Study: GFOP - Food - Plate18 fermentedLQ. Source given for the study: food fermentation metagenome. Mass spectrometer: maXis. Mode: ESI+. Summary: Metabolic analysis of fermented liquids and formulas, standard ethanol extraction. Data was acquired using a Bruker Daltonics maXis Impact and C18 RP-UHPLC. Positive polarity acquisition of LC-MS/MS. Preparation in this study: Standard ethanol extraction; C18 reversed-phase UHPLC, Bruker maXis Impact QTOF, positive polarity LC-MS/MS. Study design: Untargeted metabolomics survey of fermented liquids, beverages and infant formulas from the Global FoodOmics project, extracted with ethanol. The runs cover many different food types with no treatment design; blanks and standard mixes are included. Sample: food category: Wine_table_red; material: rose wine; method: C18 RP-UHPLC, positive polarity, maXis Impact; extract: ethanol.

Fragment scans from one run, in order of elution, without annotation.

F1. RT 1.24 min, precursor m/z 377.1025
147.059 4
153.053 2
165.056 12
191.051 6
199.058 100
200.063 6
215.121 6
219.115 3
233.135 18
241.100 8
245.096 3
259.112 25
260.113 3
269.092 3
285.091 3
287.111 2

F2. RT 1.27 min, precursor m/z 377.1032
120.083 2
147.058 5
165.055 17
191.048 6
199.058 100
200.060 7
207.067 3
215.123 7
219.119 5
233.091 3
233.135 15
241.100 4
259.112 22
260.116 3
287.104 2
317.102 6

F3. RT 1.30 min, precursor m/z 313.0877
119.050 23
131.002 6
147.044 100
148.048 13
163.041 7
165.056 5
191.083 5
193.044 17
229.065 7

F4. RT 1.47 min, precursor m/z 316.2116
91.056 4
99.045 6
112.024 6
115.038 6
119.049 20
129.101 3
140.015 5
147.044 100
148.046 6
159.064 10
160.070 3
169.022 3
176.091 4
186.024 9
216.122 26
217.127 3
271.075 4
316.207 5

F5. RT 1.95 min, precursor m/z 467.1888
147.050 4
243.085 16
244.090 4
305.135 4
467.190 100

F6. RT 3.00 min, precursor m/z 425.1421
131.002 9
149.013 7
167.025 5
327.076 4
365.196 4
425.144 100

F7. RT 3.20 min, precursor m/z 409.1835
120.079 3
136.076 10
163.111 5
180.102 4
191.072 2
206.083 3
238.148 3
251.104 6
323.195 4
409.184 100

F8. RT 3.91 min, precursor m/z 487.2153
120.081 2
123.041 2
163.043 2
179.069 2
191.069 5
323.143 2
335.095 12
336.096 2
343.119 19
344.117 2
355.173 2
487.214 100

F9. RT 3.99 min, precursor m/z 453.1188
123.044 18
135.043 6
137.022 18
147.044 10
153.020 7
163.040 12
165.054 8
191.034 100
192.037 12
259.059 23
301.069 26
302.078 6
343.079 6
411.115 9
435.102 6

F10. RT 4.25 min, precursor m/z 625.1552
393.970 3
415.972 2
455.986 3
463.103 6
475.993 3
477.989 5
540.006 13
558.015 5
622.029 100
623.032 20

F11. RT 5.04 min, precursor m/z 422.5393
131.003 100
149.015 71
194.116 24
307.495 24
376.514 38

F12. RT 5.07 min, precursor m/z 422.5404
131.002 100
149.010 61
228.165 16
297.487 32
376.519 17
